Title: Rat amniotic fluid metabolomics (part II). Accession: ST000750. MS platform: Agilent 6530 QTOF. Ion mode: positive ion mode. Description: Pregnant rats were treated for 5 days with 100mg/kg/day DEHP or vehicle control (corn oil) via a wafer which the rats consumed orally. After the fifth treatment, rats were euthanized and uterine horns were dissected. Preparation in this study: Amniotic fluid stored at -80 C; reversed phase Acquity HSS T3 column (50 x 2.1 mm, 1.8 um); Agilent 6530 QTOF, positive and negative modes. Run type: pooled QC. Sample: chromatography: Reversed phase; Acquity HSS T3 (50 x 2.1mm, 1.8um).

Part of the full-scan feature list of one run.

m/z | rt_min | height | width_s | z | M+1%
827.702 | 27.15 | 2.6e3 | 33 | 1 | 53
142.032 | 27.15 | 2.0e3 | 7 | - | -
735.634 | 27.16 | 4.0e3 | 18 | - | -
968.741 | 27.16 | 2.4e3 | 46 | 1 | 66
272.947 | 27.17 | 3.4e3 | 19 | - | -
147.955 | 27.18 | 4.0e3 | 42 | - | -
74.097 | 27.18 | 3.4e3 | 135 | - | -
92.967 | 27.18 | 2.4e3 | 135 | - | -
168.016 | 27.19 | 2.2e3 | 12 | - | -
812.695 | 27.19 | 2.1e3 | 7 | - | -
834.680 | 27.20 | 9.0e3 | 7 | 1 | 56
178.951 | 27.20 | 2.2e3 | 27 | - | -
945.745 | 27.21 | 2.5e3 | 54 | - | -
295.193 | 27.22 | 2.5e3 | 18 | - | -
128.983 | 27.22 | 2.4e3 | 7 | - | -
146.958 | 27.22 | 2.0e3 | 10 | - | -
117.955 | 27.23 | 3.0e3 | 15 | - | -
337.107 | 27.25 | 2.5e3 | 27 | - | -
305.001 | 27.25 | 2.4e3 | 3 | - | -
290.931 | 27.25 | 2.1e3 | 7 | - | -
167.064 | 27.26 | 5.3e3 | 13 | - | -
214.985 | 27.27 | 2.1e3 | 8 | - | -
117.959 | 27.28 | 2.6e3 | 15 | - | -
191.023 | 27.31 | 2.2e3 | 10 | - | -
185.111 | 27.32 | 4.6e3 | 26 | - | -
947.739 | 27.32 | 2.0e3 | 25 | - | -
644.596 | 27.32 | 8.9e3 | 7 | 1 | 58
920.742 | 27.33 | 5.9e3 | 88 | - | -
214.918 | 27.35 | 5.5e3 | 135 | - | -
143.028 | 27.35 | 2.6e3 | 5 | - | -
169.078 | 27.35 | 2.4e3 | 3 | - | -
323.226 | 27.35 | 2.1e3 | 22 | 1 | 27
127.956 | 27.36 | 9.1e3 | 83 | - | -
295.193 | 27.36 | 2.7e3 | 6 | - | -
309.209 | 27.36 | 2.7e3 | 23 | - | -
290.932 | 27.37 | 2.2e3 | 21 | - | -
117.955 | 27.41 | 2.4e3 | 14 | - | -
897.725 | 27.41 | 2.0e3 | 16 | - | -
141.962 | 27.42 | 7.9e3 | 135 | - | -
851.710 | 27.42 | 2.6e3 | 45 | 1 | 65
214.986 | 27.42 | 2.2e3 | 7 | - | -
876.714 | 27.43 | 1.1e4 | 89 | - | -
305.017 | 27.44 | 2.4e3 | 4 | - | -
309.207 | 27.45 | 2.9e3 | 6 | - | -
146.957 | 27.47 | 2.2e3 | 36 | - | -
921.753 | 27.47 | 2.1e3 | 7 | - | -
127.981 | 27.49 | 6.0e3 | 49 | - | -
147.956 | 27.49 | 3.8e3 | 30 | - | -
158.996 | 27.49 | 2.9e3 | 45 | - | -
309.210 | 27.49 | 2.7e3 | 6 | - | -
869.721 | 27.51 | 9.5e3 | 31 | 1 | 61
167.064 | 27.52 | 6.0e3 | 9 | - | -
88.953 | 27.53 | 3.5e3 | 135 | - | -
343.793 | 27.53 | 2.2e3 | 7 | 2 | 45
648.624 | 27.54 | 3.9e3 | 7 | 1 | 50
272.946 | 27.54 | 3.7e3 | 19 | - | -
871.732 | 27.54 | 2.3e3 | 37 | - | -
669.545 | 27.57 | 2.6e3 | 9 | - | -
182.971 | 27.58 | 4.2e3 | 78 | - | -
128.979 | 27.60 | 2.3e3 | 23 | - | -
167.063 | 27.62 | 5.6e3 | 6 | - | -
335.192 | 27.63 | 4.3e3 | 13 | - | -
367.336 | 27.64 | 5.8e3 | 18 | 1 | 33
749.541 | 27.65 | 3.4e3 | 17 | - | -
685.555 | 27.65 | 2.2e3 | 37 | - | -
703.551 | 27.66 | 3.2e3 | 28 | 1 | 57
376.217 | 27.67 | 2.8e3 | 16 | - | -
647.577 | 27.68 | 3.5e3 | 16 | - | -
309.207 | 27.69 | 2.9e3 | 23 | 1 | 23
696.630 | 27.71 | 5.2e3 | 22 | 1 | 60
158.995 | 27.71 | 2.8e3 | 14 | - | -
144.065 | 27.73 | 2.5e3 | 9 | - | -
309.212 | 27.73 | 2.3e3 | 6 | - | -
712.628 | 27.74 | 3.1e3 | 10 | - | -
178.949 | 27.75 | 2.1e3 | 19 | - | -
619.529 | 27.77 | 7.4e3 | 8 | 1 | 40
837.684 | 27.77 | 6.1e3 | 9 | 1 | 52
168.017 | 27.78 | 2.1e3 | 56 | - | -
899.708 | 27.78 | 2.1e3 | 9 | - | -
152.947 | 27.79 | 3.6e3 | 135 | - | -
191.022 | 27.80 | 2.0e3 | 71 | - | -
187.985 | 27.86 | 2.6e3 | 10 | - | -
670.609 | 27.88 | 3.6e3 | 8 | 1 | 68
305.018 | 27.90 | 2.3e3 | 6 | - | -
669.545 | 27.90 | 2.1e3 | 9 | - | -
133.971 | 27.91 | 2.0e3 | 8 | - | -
147.979 | 27.92 | 2.0e3 | 4 | - | -
158.012 | 27.93 | 5.6e3 | 135 | - | -
167.064 | 27.95 | 6.0e3 | 11 | - | -
902.731 | 27.95 | 5.2e3 | 67 | - | -
701.564 | 27.95 | 2.0e3 | 41 | - | -
937.747 | 27.98 | 7.4e3 | 40 | - | -
128.979 | 27.98 | 2.2e3 | 6 | - | -
901.727 | 28.00 | 8.2e3 | 69 | - | -
903.732 | 28.01 | 2.2e3 | 71 | - | -
899.722 | 28.02 | 2.6e3 | 44 | - | -
214.984 | 28.02 | 2.3e3 | 25 | - | -
822.665 | 28.02 | 2.3e3 | 8 | - | -
187.984 | 28.03 | 3.0e3 | 48 | - | -
874.699 | 28.03 | 2.1e3 | 32 | - | -
